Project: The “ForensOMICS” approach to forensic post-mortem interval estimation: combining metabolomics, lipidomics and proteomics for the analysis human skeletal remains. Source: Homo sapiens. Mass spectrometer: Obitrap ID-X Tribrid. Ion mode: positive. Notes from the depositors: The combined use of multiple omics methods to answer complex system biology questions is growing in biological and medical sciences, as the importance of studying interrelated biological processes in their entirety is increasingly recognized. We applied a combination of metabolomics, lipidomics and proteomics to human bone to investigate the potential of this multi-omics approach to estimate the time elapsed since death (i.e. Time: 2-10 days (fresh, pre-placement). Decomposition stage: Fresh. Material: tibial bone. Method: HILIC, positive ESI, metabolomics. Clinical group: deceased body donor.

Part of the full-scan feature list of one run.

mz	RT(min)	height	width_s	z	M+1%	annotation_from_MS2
138.042	5.11	4.2e5	5	-	-
114.066	5.19	6.2e7	6	1	0	C4H8N3O+
227.124	5.19	3.0e6	5	1	10	C8H15N6O2+
115.069	5.19	2.7e6	6	1	1
136.048	5.19	8.9e5	6	-	-
571.929	5.19	6.5e5	3	-	-
115.063	5.19	6.4e5	6	1	4
114.068	5.22	4.5e5	4	-	-
432.279	5.28	5.3e5	11	-	-
160.133	5.28	4.8e5	4	1	8	C8H18NO2+
126.054	5.29	4.4e5	5	-	-	C6H8NO2+
130.159	5.32	7.8e5	3	-	-
659.479	5.33	1.2e6	9	-	-
704.007	5.33	8.2e5	9	2	48
748.033	5.33	6.6e5	9	2	51
593.942	5.33	5.7e5	12	-	-
791.557	5.33	5.2e5	4	2	83
476.305	5.33	5.2e5	16	-	-
689.991	5.33	4.7e5	9	-	-
520.331	5.33	4.2e5	8	-	-
104.107	5.43	5.1e7	2	-	-	C5H14NO [M]+
104.106	5.48	1.9e8	5	1	0	C5H14NO [M]+
105.110	5.48	1.1e7	4	1	2
126.054	5.49	4.7e5	10	-	-	C6H8NO2+
173.462	5.51	1.5e6	3	-	-
173.459	5.52	4.1e5	4	-	-
104.107	5.53	9.9e7	2	-	-	C5H14NO [M]+
130.159	5.61	1.1e6	6	-	-
156.076	5.71	4.8e5	5	1	8	C6H10N3O2+
130.159	5.76	1.0e6	9	-	-
137.045	5.76	9.5e5	7	1	5
146.081	5.83	7.4e5	6	1	5	C6H12NO3+
659.480	5.89	1.3e6	36	2	63
681.492	5.89	1.2e6	33	2	82
703.505	5.89	1.2e6	36	2	73
615.453	5.89	1.1e6	36	2	78
637.466	5.89	1.1e6	43	-	-
725.519	5.89	9.7e5	36	2	80
571.427	5.89	9.3e5	36	2	57
432.279	5.89	6.7e5	30	1	22
601.438	5.89	6.3e5	23	1	30
791.557	5.89	6.2e5	20	2	97
593.942	5.89	6.0e5	43	1	20
689.490	5.89	5.8e5	36	1	41
645.464	5.89	5.5e5	43	2	85
476.305	5.89	5.4e5	34	-	-
520.331	5.89	5.0e5	26	1	26
667.978	5.89	4.6e5	17	-	-
549.916	5.89	4.4e5	43	-	-
593.440	6.02	9.8e5	33	-	-
637.968	6.02	8.9e5	33	-	-
769.545	6.02	7.1e5	33	-	-
623.451	6.02	6.6e5	40	2	71
579.425	6.02	6.2e5	36	-	-
388.254	6.02	5.4e5	32	1	17
682.495	6.02	4.7e5	12	-	-
733.516	6.02	4.5e5	36	-	-
747.532	6.10	7.6e5	38	-	-
549.414	6.10	7.1e5	39	1	23
126.054	6.10	4.2e5	14	-	-	C6H8NO2+
131.100	6.14	4.7e5	10	1	8
130.097	6.18	1.1e7	9	-	-	C5H12N3O+
112.086	6.18	1.7e6	5	1	7
711.503	6.18	5.5e5	33	-	-
689.991	6.18	4.4e5	33	1	21
112.086	6.21	1.7e6	3	-	-
104.107	6.21	7.5e5	2	-	-
104.107	6.25	4.8e5	5	-	-
217.129	6.29	1.1e6	6	1	8
104.107	6.33	5.4e5	2	-	-
104.107	6.50	4.4e5	9	1	5
493.228	6.53	2.1e6	7	1	24
309.237	6.62	1.4e6	11	1	16	C14H33N2O5+
146.117	6.62	8.2e5	5	1	7	C7H16NO2+
238.079	6.68	8.2e5	6	1	10
216.097	6.68	6.1e5	6	1	7	C8H14N3O4+
130.159	6.71	1.1e6	5	-	-
173.128	6.75	5.0e5	6	-	-
549.265	6.80	8.7e5	5	1	34	C25H37N6O8+
172.119	6.81	2.1e6	5	1	6
137.070	6.81	1.9e6	6	-	-	C7H9N2O+
130.159	6.81	1.0e6	8	-	-
712.328	6.81	5.9e5	4	1	37
493.228	6.85	5.2e6	5	1	26
515.210	6.85	4.3e5	5	1	26
275.159	6.86	1.0e6	5	1	11
190.143	6.87	9.0e5	5	1	10	C9H20NO3+
154.108	6.87	4.8e5	5	1	7	C6H12N5+
112.050	7.00	1.6e6	4	1	4	Cytosine, C4H5N3O [M+H]+
190.143	7.02	4.3e5	5	-	-	C9H20NO3+
197.139	7.04	6.2e5	6	1	10
330.165	7.06	5.0e5	6	-	-	C14H24N3O6+
494.810	7.07	1.8e6	31	-	-
471.794	7.07	1.0e6	30	-	-
303.883	7.21	6.3e5	23	1	10
713.312	7.27	5.8e5	5	1	45
137.070	7.31	1.2e6	5	1	7	1-Methylnicotinamide, C7H9N2O [M]+
118.097	7.33	1.5e6	5	1	4	C4H12N3O+
116.081	7.34	1.5e6	4	1	5	C4H10N3O+
550.249	7.35	2.1e6	4	1	24	C25H36N5O9+
